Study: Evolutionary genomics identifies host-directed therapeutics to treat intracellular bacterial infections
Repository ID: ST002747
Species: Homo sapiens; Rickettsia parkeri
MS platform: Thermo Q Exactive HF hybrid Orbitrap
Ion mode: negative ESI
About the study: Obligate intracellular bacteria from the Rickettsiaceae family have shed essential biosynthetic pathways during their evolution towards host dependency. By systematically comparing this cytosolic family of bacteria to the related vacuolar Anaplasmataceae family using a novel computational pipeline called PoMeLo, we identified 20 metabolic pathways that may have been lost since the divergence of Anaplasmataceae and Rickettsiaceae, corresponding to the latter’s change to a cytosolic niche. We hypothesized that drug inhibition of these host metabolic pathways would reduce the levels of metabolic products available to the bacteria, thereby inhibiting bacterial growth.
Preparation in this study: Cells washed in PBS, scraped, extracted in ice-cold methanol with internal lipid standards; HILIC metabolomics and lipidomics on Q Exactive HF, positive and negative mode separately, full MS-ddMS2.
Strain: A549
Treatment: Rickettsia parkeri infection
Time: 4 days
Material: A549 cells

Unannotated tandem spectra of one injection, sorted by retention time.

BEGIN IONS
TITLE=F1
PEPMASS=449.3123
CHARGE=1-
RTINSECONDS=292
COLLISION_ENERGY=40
83.077 26
119.864 28
281.037 31
301.804 100
END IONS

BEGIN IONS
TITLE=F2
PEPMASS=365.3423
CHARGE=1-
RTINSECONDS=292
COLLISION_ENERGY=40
89.068 1
184.074 1
301.770 2
301.811 3
365.342 100
END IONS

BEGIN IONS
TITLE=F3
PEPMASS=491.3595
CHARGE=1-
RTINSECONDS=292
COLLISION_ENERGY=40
181.834 60
301.800 100
367.863 65
463.444 63
END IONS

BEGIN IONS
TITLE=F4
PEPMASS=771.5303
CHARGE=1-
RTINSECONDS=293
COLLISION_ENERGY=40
210.929 30
253.217 100
278.316 24
301.799 56
714.505 66
END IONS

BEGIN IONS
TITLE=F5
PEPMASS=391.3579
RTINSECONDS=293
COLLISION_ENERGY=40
59.013 90
301.787 5
391.358 100
END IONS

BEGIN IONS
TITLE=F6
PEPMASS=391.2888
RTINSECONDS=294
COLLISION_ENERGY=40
59.013 100
301.804 16
331.260 5
END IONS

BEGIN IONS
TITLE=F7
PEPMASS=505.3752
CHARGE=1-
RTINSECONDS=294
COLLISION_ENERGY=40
59.012 100
301.792 12
445.354 9
END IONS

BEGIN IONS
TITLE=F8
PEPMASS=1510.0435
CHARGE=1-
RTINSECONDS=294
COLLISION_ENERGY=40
152.995 58
253.218 34
281.250 21
283.264 100
284.268 38
301.788 20
673.481 74
674.486 56
760.516 79
761.522 57
END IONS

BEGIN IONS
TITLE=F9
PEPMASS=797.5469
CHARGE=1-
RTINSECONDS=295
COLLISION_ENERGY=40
98.015 46
155.916 38
253.218 98
279.234 100
281.249 51
301.786 49
740.523 49
END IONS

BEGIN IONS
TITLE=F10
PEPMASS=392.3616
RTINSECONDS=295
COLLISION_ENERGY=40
59.013 21
301.802 5
304.018 3
392.361 100
END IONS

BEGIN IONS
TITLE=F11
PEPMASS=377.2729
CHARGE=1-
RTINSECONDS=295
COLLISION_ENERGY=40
54.035 78
79.066 68
208.904 72
259.819 76
268.056 76
301.785 100
END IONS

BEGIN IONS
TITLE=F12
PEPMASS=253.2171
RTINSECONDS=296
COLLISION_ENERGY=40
232.745 2
253.217 100
END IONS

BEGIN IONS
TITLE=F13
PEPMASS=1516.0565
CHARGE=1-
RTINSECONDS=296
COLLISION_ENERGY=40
152.994 52
253.218 24
281.249 24
283.265 91
301.802 28
419.258 18
673.484 86
699.496 22
760.517 100
786.531 18
END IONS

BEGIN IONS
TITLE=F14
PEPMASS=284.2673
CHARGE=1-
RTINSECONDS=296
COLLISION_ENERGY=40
65.711 5
95.841 4
119.501 3
208.628 4
276.654 4
284.268 100
END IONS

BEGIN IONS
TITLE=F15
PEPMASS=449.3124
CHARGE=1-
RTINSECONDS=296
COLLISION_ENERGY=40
71.825 15
73.869 16
85.032 14
129.587 16
135.468 15
301.784 100
END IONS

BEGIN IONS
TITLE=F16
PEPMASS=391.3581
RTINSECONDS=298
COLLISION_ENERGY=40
59.013 47
301.791 7
391.358 100
END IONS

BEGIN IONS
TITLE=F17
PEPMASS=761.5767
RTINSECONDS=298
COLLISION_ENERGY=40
78.958 100
152.995 51
253.217 18
255.232 13
283.264 49
284.267 37
419.256 17
420.260 17
674.484 58
687.545 22
END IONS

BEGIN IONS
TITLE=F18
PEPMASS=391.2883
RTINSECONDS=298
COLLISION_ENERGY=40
59.012 100
301.783 6
END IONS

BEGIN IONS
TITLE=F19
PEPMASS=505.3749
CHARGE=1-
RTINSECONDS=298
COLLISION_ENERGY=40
59.012 100
301.773 4
445.353 8
END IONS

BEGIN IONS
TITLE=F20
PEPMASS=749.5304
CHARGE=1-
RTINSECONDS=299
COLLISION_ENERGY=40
78.958 39
225.186 19
226.189 14
253.217 16
255.233 100
283.265 93
301.768 15
301.812 23
675.526 25
749.534 46
END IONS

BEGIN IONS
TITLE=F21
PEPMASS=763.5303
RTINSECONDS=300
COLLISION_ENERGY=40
78.958 100
168.042 21
241.217 7
253.216 15
254.222 8
301.772 8
303.233 9
304.236 6
689.551 55
703.511 11
END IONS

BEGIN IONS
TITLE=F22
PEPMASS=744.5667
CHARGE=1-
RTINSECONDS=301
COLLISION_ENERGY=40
78.958 100
161.963 4
168.042 22
239.237 5
254.249 12
301.795 19
375.232 7
465.075 5
657.488 5
687.544 77
END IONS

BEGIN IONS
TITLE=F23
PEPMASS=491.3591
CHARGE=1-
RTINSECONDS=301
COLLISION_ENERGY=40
53.896 19
216.922 20
235.770 22
301.790 100
488.306 21
END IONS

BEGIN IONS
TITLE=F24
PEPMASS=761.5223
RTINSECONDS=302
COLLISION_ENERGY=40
59.013 5
78.958 100
168.042 31
687.545 64
END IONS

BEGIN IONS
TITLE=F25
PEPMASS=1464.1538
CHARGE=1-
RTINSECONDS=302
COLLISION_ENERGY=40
168.042 34
687.546 100
END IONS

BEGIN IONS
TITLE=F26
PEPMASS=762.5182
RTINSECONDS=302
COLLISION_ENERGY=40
59.012 4
78.958 100
168.042 26
687.545 7
688.549 76
END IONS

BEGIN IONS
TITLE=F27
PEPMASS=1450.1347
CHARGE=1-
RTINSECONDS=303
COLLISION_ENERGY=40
168.042 62
687.546 100
688.549 85
END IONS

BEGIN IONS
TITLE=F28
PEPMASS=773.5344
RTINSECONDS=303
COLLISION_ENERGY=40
78.958 25
152.995 22
255.233 12
279.232 74
281.249 100
283.264 39
301.791 14
307.265 16
650.818 11
773.535 84
END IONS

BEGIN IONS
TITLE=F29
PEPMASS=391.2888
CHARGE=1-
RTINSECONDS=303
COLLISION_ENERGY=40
59.013 100
83.076 4
218.849 4
225.912 5
301.787 7
END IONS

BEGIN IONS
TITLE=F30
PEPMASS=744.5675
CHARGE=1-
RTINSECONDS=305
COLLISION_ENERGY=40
78.958 100
168.042 29
301.802 11
375.232 4
687.546 86
END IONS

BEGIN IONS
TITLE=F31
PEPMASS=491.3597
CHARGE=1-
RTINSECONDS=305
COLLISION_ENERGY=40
97.982 18
117.024 17
152.174 18
177.846 17
301.790 100
END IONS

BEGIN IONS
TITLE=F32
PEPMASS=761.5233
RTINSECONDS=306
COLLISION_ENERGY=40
59.013 5
78.958 100
152.995 6
168.042 27
283.263 6
284.269 4
674.486 9
687.545 69
END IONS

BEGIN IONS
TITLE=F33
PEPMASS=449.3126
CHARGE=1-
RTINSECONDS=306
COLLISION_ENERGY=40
52.456 53
55.921 56
96.741 59
171.479 50
301.789 100
395.580 58
END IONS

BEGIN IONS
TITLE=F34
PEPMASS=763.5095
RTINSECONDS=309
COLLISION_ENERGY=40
78.958 100
152.995 29
281.248 47
282.252 35
283.263 29
301.217 42
302.221 36
303.233 48
304.236 52
676.493 33
END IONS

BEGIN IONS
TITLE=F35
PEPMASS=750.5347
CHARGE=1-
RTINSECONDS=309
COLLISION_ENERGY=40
78.958 25
227.201 100
255.233 81
267.233 30
291.234 4
303.233 52
464.279 6
690.508 55
END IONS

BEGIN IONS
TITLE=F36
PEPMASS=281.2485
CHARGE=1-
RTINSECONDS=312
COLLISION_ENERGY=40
281.248 100
END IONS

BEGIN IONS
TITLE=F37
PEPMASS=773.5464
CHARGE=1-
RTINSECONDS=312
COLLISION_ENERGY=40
78.958 42
168.042 9
227.203 17
253.217 100
254.793 6
255.233 55
281.249 36
404.264 8
713.558 13
716.526 73
END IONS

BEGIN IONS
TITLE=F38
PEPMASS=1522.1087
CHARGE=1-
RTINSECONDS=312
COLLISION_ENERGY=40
227.201 10
253.217 61
255.233 34
281.248 13
716.524 100
END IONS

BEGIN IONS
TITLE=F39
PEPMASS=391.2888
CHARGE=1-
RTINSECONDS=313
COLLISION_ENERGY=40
59.013 100
80.977 5
83.014 4
301.782 23
301.821 10
371.019 5
END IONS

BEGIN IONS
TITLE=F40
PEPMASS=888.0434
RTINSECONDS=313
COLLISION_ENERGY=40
78.958 100
96.969 25
152.995 24
223.001 9
241.012 39
283.264 58
284.267 8
305.249 36
419.256 9
581.308 6
END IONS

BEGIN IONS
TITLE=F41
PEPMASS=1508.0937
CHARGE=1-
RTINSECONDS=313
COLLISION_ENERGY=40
227.202 9
253.217 71
255.233 37
281.249 13
716.525 100
776.545 5
END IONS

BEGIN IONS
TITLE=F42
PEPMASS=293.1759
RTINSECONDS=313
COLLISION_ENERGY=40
60.922 7
96.959 25
136.089 20
192.115 26
193.159 49
220.147 49
221.154 100
236.105 67
249.185 14
293.177 51
END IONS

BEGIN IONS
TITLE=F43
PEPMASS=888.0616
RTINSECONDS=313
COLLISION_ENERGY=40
78.958 100
96.968 24
152.995 26
223.001 11
241.012 51
283.264 76
284.268 9
305.249 47
419.256 12
581.307 9
END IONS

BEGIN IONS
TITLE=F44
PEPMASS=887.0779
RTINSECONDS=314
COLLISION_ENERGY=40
78.958 100
96.968 19
152.995 23
223.000 10
241.012 40
283.264 67
301.794 4
305.249 42
419.256 10
581.312 7
END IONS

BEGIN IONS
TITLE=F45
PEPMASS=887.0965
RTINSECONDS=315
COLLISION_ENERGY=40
78.958 100
96.968 25
152.995 22
223.000 9
241.011 34
283.264 67
301.794 15
305.249 37
419.258 13
581.310 7
END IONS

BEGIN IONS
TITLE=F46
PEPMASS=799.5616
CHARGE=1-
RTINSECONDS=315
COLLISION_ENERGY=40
78.958 40
253.218 100
281.249 75
301.788 64
742.536 63
END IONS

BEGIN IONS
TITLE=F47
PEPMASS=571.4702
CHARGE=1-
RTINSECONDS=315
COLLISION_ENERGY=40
61.987 100
105.116 7
133.033 8
301.771 17
301.813 13
END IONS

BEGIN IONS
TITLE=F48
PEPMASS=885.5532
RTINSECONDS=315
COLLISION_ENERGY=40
78.958 88
152.995 55
250.946 23
276.263 20
283.265 100
301.780 56
325.373 20
654.632 26
725.512 45
885.553 82
END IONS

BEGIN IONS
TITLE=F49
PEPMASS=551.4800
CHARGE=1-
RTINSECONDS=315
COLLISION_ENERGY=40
55.911 19
67.045 22
276.009 20
277.217 20
301.792 100
496.945 23
533.635 22
END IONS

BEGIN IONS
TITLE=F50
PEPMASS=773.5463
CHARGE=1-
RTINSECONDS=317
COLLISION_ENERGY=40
78.958 44
96.919 8
194.176 8
253.217 100
255.233 66
281.250 17
301.804 15
716.520 55
END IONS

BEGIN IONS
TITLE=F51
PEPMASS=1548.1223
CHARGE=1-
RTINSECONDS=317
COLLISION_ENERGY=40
168.042 5
253.217 100
255.233 38
281.249 48
716.524 71
742.540 85
END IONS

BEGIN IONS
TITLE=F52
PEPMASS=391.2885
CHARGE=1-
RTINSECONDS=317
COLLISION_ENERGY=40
58.956 5
59.012 100
301.799 21
END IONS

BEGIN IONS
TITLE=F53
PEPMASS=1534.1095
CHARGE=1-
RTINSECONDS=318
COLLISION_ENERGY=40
168.042 4
253.218 100
255.233 36
281.249 45
716.526 88
742.540 95
776.545 5
802.562 7
END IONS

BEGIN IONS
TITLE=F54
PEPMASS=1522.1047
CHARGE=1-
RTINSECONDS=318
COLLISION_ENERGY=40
168.042 6
253.217 73
255.233 44
689.563 5
716.524 100
END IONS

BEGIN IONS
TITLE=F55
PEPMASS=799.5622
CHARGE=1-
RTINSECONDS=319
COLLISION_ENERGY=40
72.993 9
78.958 26
253.218 100
281.249 82
301.776 26
305.249 14
548.332 9
657.777 9
742.541 48
767.219 10
END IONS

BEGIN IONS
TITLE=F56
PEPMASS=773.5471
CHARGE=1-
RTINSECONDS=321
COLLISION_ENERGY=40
61.987 14
78.958 29
253.217 100
253.242 4
255.232 43
281.249 6
301.784 21
612.966 5
713.548 5
716.524 55
END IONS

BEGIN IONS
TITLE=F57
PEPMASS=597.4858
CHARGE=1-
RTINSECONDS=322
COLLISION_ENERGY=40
61.987 100
301.799 10
END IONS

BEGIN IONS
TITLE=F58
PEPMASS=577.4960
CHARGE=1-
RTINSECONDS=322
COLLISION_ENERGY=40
52.124 36
54.426 43
79.128 42
86.720 36
93.680 37
107.450 41
133.546 37
248.453 39
301.794 58
534.489 100
END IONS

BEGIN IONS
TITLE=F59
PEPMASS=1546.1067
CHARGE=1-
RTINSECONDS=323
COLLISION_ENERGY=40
152.995 45
281.249 32
283.264 100
417.242 6
419.258 19
437.269 6
701.514 92
788.546 92
END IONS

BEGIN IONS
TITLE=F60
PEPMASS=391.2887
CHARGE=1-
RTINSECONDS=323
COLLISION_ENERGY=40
59.013 100
227.840 5
301.776 13
END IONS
